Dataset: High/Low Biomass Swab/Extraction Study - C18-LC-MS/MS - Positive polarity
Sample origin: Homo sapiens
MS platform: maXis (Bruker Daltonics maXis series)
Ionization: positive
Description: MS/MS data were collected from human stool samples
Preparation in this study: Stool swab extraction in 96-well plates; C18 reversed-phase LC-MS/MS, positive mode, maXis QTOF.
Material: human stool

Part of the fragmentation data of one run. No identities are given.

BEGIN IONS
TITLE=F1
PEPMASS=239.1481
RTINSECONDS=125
81.0727 34
83.0702 39
99.0802 39
101.9465 34
105.0321 45
109.0999 26
110.9748 36
114.0793 26
117.0888 36
133.0864 100
141.1526 33
151.0938 29
157.0858 35
163.0759 76
168.0326 39
168.0738 36
171.0797 34
177.1131 52
178.0563 38
181.0821 57
184.0513 33
189.0614 39
191.0156 36
195.0457 27
203.1132 25
215.0628 26
219.1465 33
221.0372 30
221.0815 32
221.1111 28
223.1304 51
225.0456 30
229.0690 27
234.9988 36
236.0270 27
239.1468 91
END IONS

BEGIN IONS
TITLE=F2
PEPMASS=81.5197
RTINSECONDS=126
79.0163 100
79.1367 14
END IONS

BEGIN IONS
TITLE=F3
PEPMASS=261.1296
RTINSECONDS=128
88.0382 15
89.0433 8
97.0660 8
125.0975 9
127.0463 10
141.0510 9
143.1081 8
144.9333 11
149.0916 10
150.0545 8
157.0609 10
161.1082 9
165.0895 8
168.1382 11
170.0566 8
181.0481 7
183.1004 8
184.0567 9
188.0684 10
188.1167 7
189.0805 7
197.0400 9
197.1394 7
203.0360 7
203.0565 8
203.1018 11
214.1405 11
222.0433 11
224.1607 8
233.0492 7
233.0765 8
235.0485 8
239.0391 8
243.0581 8
251.0768 9
261.1291 100
END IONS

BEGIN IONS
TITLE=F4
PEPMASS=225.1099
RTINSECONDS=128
84.0480 21
111.0817 24
124.0789 21
133.0704 20
138.9105 29
139.0511 32
142.9321 25
149.0941 27
155.9764 15
157.9917 15
159.9721 17
164.1023 25
167.0624 28
167.1112 32
167.9578 19
169.0728 34
169.0909 30
173.0513 13
178.9967 14
180.1023 18
182.9793 21
183.0035 29
193.0489 25
202.0378 23
207.0565 14
207.1023 15
207.1338 26
207.1538 20
209.1612 36
212.0615 25
225.1109 100
END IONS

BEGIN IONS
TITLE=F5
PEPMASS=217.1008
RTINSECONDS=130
95.0493 12
95.0881 14
99.0407 18
102.0912 12
105.0337 23
112.0415 15
112.9926 24
113.9584 10
123.0800 11
127.0532 11
128.9878 12
137.1098 12
141.0931 15
144.0795 50
145.0580 10
158.0818 10
160.9896 12
162.8569 12
174.9660 9
178.0695 12
179.0022 13
181.1258 23
183.1012 100
184.0622 17
187.0712 14
190.0031 16
190.8948 11
195.0450 16
199.0564 15
199.0900 15
199.9494 14
200.1968 10
201.1139 25
205.0532 10
215.0178 14
217.1016 60
END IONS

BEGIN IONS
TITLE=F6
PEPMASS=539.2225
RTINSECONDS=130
130.0853 7
149.0553 7
151.0451 8
221.0905 7
223.0924 9
224.0894 7
225.1091 30
226.1148 8
227.0845 8
232.9917 9
244.0512 8
248.9425 7
282.0308 7
299.0858 8
311.0904 7
313.1382 9
329.9680 8
333.3860 8
337.1057 100
338.1047 34
339.1088 8
350.0224 7
365.1324 12
366.1310 8
374.7332 10
395.0809 7
406.0112 7
419.1070 8
442.0764 9
486.0851 8
498.4919 9
498.9777 7
502.1983 7
507.4926 7
533.5263 8
536.2576 8
END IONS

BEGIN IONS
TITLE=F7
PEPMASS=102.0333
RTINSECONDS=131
79.0182 74
84.9593 13
88.0238 100
89.0246 10
90.9901 5
91.8817 8
94.0055 15
94.0325 5
97.0284 28
END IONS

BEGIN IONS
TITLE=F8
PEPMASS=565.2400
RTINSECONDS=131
125.0932 6
172.1008 6
187.1147 7
188.0706 6
199.0059 8
209.1045 8
223.0952 13
226.1124 6
251.1338 6
263.1234 8
282.1177 6
283.1505 7
291.0840 6
299.0790 6
299.1478 7
318.6862 8
337.1027 15
340.1175 9
350.9792 6
351.0686 7
359.0293 6
365.0897 7
365.1385 100
365.1961 7
365.8385 9
366.1373 40
368.3068 8
399.0388 6
406.1796 12
408.0691 6
417.9886 7
433.0312 6
440.9945 7
464.6595 9
538.9039 6
546.0955 7
END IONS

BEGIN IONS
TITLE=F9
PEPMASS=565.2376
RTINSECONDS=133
101.0612 6
145.0267 5
163.0730 5
185.0452 5
221.2057 4
223.1022 5
225.1125 8
229.0601 6
243.1108 5
251.1210 5
283.1168 5
295.1822 5
299.0788 5
313.0958 5
315.1254 7
323.1916 7
331.1715 5
341.1263 6
344.1108 5
362.1284 5
365.1350 100
366.1399 17
366.1919 5
367.1405 11
367.2629 5
369.3680 5
383.1390 5
407.0572 5
421.7280 6
448.0909 5
483.1305 6
486.0891 7
502.1802 5
502.8844 5
519.3213 5
563.1188 6
END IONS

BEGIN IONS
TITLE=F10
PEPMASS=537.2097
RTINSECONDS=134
194.0586 5
223.0933 5
225.1084 22
235.0660 5
247.0545 5
253.0751 4
257.0601 5
279.0935 4
279.7848 4
288.8393 4
291.0796 5
291.1076 5
291.1653 4
305.1108 5
310.9606 4
313.1064 4
316.1286 4
335.1817 4
335.2290 4
336.1105 5
337.1060 100
338.1069 13
339.1191 5
340.3483 5
355.0020 5
365.1333 5
374.1675 4
376.2395 5
417.0783 4
423.0807 5
453.2445 4
468.1801 5
499.1775 4
501.2229 5
530.7239 5
535.1301 4
END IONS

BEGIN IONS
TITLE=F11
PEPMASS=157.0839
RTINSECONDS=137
82.0136 31
98.9764 20
111.9699 17
112.1130 22
116.9762 27
126.0333 30
128.0187 23
128.0727 15
129.0217 25
135.0433 26
136.0363 30
139.0766 31
139.9788 32
141.0488 18
146.0414 27
151.0377 13
152.0412 24
157.0854 100
END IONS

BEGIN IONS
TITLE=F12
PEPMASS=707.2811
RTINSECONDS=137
172.0981 7
183.0978 7
193.0518 8
209.0527 6
213.9158 5
217.0795 7
243.0025 7
258.0876 6
261.1726 5
272.9893 6
274.1270 7
287.0513 6
315.0586 6
320.0470 7
326.1760 7
335.0835 6
354.0101 6
365.1356 100
365.2233 13
366.1426 25
381.0989 6
387.1699 6
394.9822 7
396.1289 5
431.0928 6
486.8130 5
504.6742 6
541.1861 5
543.2324 6
547.1691 5
567.1650 5
597.1198 6
605.2217 5
621.2818 5
624.6264 5
687.6151 8
END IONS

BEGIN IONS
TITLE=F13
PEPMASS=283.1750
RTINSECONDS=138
89.0607 74
95.0842 40
105.0336 53
109.1041 58
111.1132 43
121.1006 41
121.9949 55
122.0982 44
125.0353 43
133.0868 100
137.0562 43
140.1106 43
151.0341 52
163.1488 40
170.0490 40
177.1134 61
177.1298 59
184.0730 39
187.0603 43
199.0302 40
205.0902 40
224.1430 40
225.1055 41
231.0384 42
232.0791 43
241.0323 43
242.1231 46
242.2716 57
243.0191 69
249.1527 41
251.0770 43
258.1419 44
265.2659 47
267.1203 39
270.0669 45
275.0693 51
END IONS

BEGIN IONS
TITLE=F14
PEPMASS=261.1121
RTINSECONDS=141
86.0982 52
87.0453 56
88.9495 54
107.0887 61
113.9498 66
117.0523 52
125.0953 52
127.0755 97
137.1365 52
143.0034 78
144.0008 100
148.0496 61
151.0376 60
156.1354 52
157.0261 53
157.1432 71
161.1007 57
167.1446 75
170.0644 56
171.0849 68
174.0414 55
183.0627 56
189.0477 61
207.1052 55
211.0465 56
214.0872 51
214.1163 57
221.1259 52
227.9961 59
229.0390 63
238.0444 56
240.0483 57
242.1738 68
245.0086 75
248.2903 73
259.3058 80
END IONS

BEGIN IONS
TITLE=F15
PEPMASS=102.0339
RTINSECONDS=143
79.0171 96
84.9642 16
88.0229 100
89.0190 11
96.9682 8
97.0297 42
98.0303 12
END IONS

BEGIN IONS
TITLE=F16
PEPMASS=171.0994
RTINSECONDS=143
84.9600 6
95.0473 16
100.9535 13
105.0330 15
107.9587 8
109.1083 14
111.0814 17
112.9947 10
116.9491 13
119.0310 13
121.0437 17
127.0330 9
129.9356 13
130.0081 10
133.0613 15
137.0934 13
141.0535 10
141.1149 14
141.9782 14
144.8927 16
144.9669 11
146.0245 11
150.0156 11
153.0529 15
153.0922 12
153.9692 9
154.0901 14
155.0987 10
168.0868 13
171.1004 100
END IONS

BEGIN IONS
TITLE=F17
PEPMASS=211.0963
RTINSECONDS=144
84.9619 54
94.0768 57
99.0743 59
99.1139 55
105.0355 56
123.0116 49
125.9874 39
126.9792 53
130.0885 64
143.9943 49
145.0268 77
147.0811 37
149.0608 93
149.0820 39
150.0619 50
151.1134 40
155.0443 50
159.0632 61
163.0802 36
164.0388 36
166.0848 50
167.0085 48
169.1193 36
173.0461 42
175.0737 50
175.0942 98
179.0367 40
180.0543 64
187.1201 66
193.0861 100
193.1297 64
194.1346 40
195.1069 37
197.0083 47
198.0813 41
199.0394 61
END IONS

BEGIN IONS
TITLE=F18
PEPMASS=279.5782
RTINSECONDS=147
95.0182 28
95.0841 23
98.9733 24
99.0465 24
109.0998 27
123.0776 32
124.9897 22
148.0108 22
149.0224 98
150.0263 25
153.0553 36
159.0806 25
160.9942 22
169.0805 23
177.0574 24
181.0185 23
185.0117 46
185.0789 62
187.0220 27
190.0495 22
191.0677 26
201.0083 22
204.0605 23
210.0395 32
221.0725 33
223.0529 41
236.0941 25
239.0236 27
259.0642 54
260.0809 27
261.1329 32
263.0910 35
268.0153 24
268.0710 100
277.0344 28
277.0749 47
END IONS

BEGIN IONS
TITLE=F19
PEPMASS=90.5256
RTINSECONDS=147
79.0164 100
79.5192 37
87.9566 30
88.0256 65
88.1264 6
88.2776 8
88.5244 27
90.5244 29
END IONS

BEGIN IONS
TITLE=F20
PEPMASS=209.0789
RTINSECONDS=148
84.0826 20
93.0363 11
98.9754 12
99.0070 8
99.0426 15
105.0312 20
108.0496 9
132.9328 10
133.0979 10
139.9834 14
143.9775 21
147.1196 14
149.0601 16
152.1441 12
160.9921 14
162.0914 13
163.1104 14
164.0463 11
164.0692 18
165.0869 11
166.1180 5
175.0316 9
175.9982 10
181.9883 14
184.9695 16
185.9829 15
186.0391 12
191.0705 16
192.0805 15
193.1455 12
197.0165 17
198.0812 13
205.0274 17
205.0844 14
209.0803 100
END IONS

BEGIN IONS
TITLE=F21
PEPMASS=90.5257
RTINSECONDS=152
75.0123 75
79.0150 59
84.0168 42
87.0025 58
88.0221 100
END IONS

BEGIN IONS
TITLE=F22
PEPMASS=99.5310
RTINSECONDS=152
81.0672 58
87.0024 59
88.0031 47
88.0199 12
97.0289 100
97.9670 38
END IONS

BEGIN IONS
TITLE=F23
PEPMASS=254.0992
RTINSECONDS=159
105.0313 13
112.9925 12
133.0658 12
137.0933 11
145.1033 13
149.0989 16
159.1182 13
161.0678 12
161.0930 14
163.0775 11
168.0686 12
172.0976 96
174.0282 11
177.0046 11
180.0462 17
187.0818 14
189.0121 12
192.0584 12
193.0792 14
194.0753 11
195.0540 13
195.0975 12
207.1280 12
210.0828 14
211.0756 13
212.9715 14
219.1229 11
220.0686 15
232.0607 14
232.1031 13
235.0048 18
235.1003 22
237.1064 13
240.1562 12
244.0975 13
254.0999 100
END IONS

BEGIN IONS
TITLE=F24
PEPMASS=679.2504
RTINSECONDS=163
96.0929 7
172.0978 5
172.1343 5
185.1315 5
207.0220 5
243.0976 5
272.0664 6
327.0485 6
329.0939 6
334.0973 6
335.1593 5
337.1055 62
337.1788 6
338.1089 20
341.1992 5
353.2130 5
359.1226 5
361.2281 5
363.0631 5
365.1366 100
365.2674 4
366.1374 35
367.1444 7
367.1674 5
382.7339 5
383.0918 5
383.1852 6
387.0948 5
409.1533 5
445.2540 6
449.0335 5
466.1854 5
467.1131 5
574.1693 5
585.6407 5
623.1652 5
END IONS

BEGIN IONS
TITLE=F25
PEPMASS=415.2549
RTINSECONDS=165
89.0591 85
115.0390 48
123.1158 53
133.0497 47
134.1136 52
135.0907 48
139.0041 45
139.1495 43
173.0512 48
173.0773 40
177.1109 79
178.1119 42
186.0715 52
187.0736 52
192.0748 46
202.1084 85
209.1588 41
215.1327 68
216.1272 62
228.1220 50
240.0976 46
245.1391 43
273.0743 52
278.1142 41
281.1363 42
283.0397 70
290.1312 42
292.0987 44
301.1244 46
305.1571 41
321.1714 54
324.0247 42
333.0880 69
336.0700 42
351.0977 46
415.2588 100
END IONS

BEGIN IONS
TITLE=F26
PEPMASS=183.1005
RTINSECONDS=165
84.0917 53
95.0492 54
95.0802 47
97.9658 88
103.0273 45
107.0493 42
121.1028 42
123.0776 90
124.0500 44
127.0777 46
132.0563 46
133.0589 88
137.0598 48
141.9585 100
142.9605 47
143.9932 55
144.0464 53
147.0786 62
148.0543 49
153.0478 54
155.0701 47
159.0304 48
159.0480 44
159.9710 74
161.0425 45
161.9971 55
162.0594 64
165.0536 48
169.0391 43
169.0701 52
171.9936 47
172.0770 53
173.0669 55
177.0045 46
177.9819 44
183.0971 84
END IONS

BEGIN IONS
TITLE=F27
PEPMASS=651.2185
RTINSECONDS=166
151.0327 6
190.0605 5
194.0668 5
207.1137 5
213.0412 5
214.1308 5
221.0815 6
283.0833 6
288.0827 5
307.1435 5
309.1357 6
309.1714 6
311.0971 5
311.1421 5
319.0657 6
335.6913 6
337.1040 100
338.1017 21
339.1063 8
339.1394 10
353.1985 10
365.1342 6
366.1322 8
366.2032 8
402.1701 6
404.2512 5
419.1718 5
444.1225 6
455.2146 6
460.1272 6
477.1706 5
485.1339 6
519.0856 6
527.0292 5
598.1400 5
631.0972 5
END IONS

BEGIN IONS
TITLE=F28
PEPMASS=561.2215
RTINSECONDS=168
167.8523 5
188.1195 4
195.0326 10
213.0439 46
231.0540 28
231.0970 5
235.0598 4
244.0853 4
247.0232 9
249.0653 22
283.1523 5
284.0409 4
325.1754 4
330.1123 4
337.1123 5
338.1036 4
365.1389 6
385.1584 5
387.1328 100
387.2049 5
388.1393 7
389.1394 9
418.7325 4
527.1696 4
END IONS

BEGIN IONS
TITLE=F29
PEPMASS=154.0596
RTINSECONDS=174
93.0354 15
101.0411 16
105.0329 15
109.0625 19
110.9790 15
111.0775 11
113.0411 9
122.0453 16
125.0560 26
125.9640 13
127.0375 44
128.0410 15
133.0475 13
135.0801 21
135.1148 10
136.0315 12
136.0617 12
137.0305 12
137.0943 15
141.0486 9
142.9820 14
143.0628 16
145.0147 13
151.0351 32
154.0599 100
END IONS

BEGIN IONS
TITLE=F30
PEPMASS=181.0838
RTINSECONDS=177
91.0563 20
95.0530 21
95.0840 25
111.0292 32
113.0431 19
119.0330 21
123.0731 20
125.0640 19
128.9785 23
131.0392 21
131.9717 17
132.0471 30
137.0583 25
138.0330 22
139.0041 17
139.0814 19
139.9715 29
140.0680 18
140.9517 16
141.9557 28
147.0737 23
150.0397 26
151.0668 21
153.0256 22
155.0688 28
157.9706 29
159.0429 26
159.9637 24
160.0574 28
161.0576 30
163.0444 33
163.0760 22
165.0587 19
167.0468 32
181.0856 100
END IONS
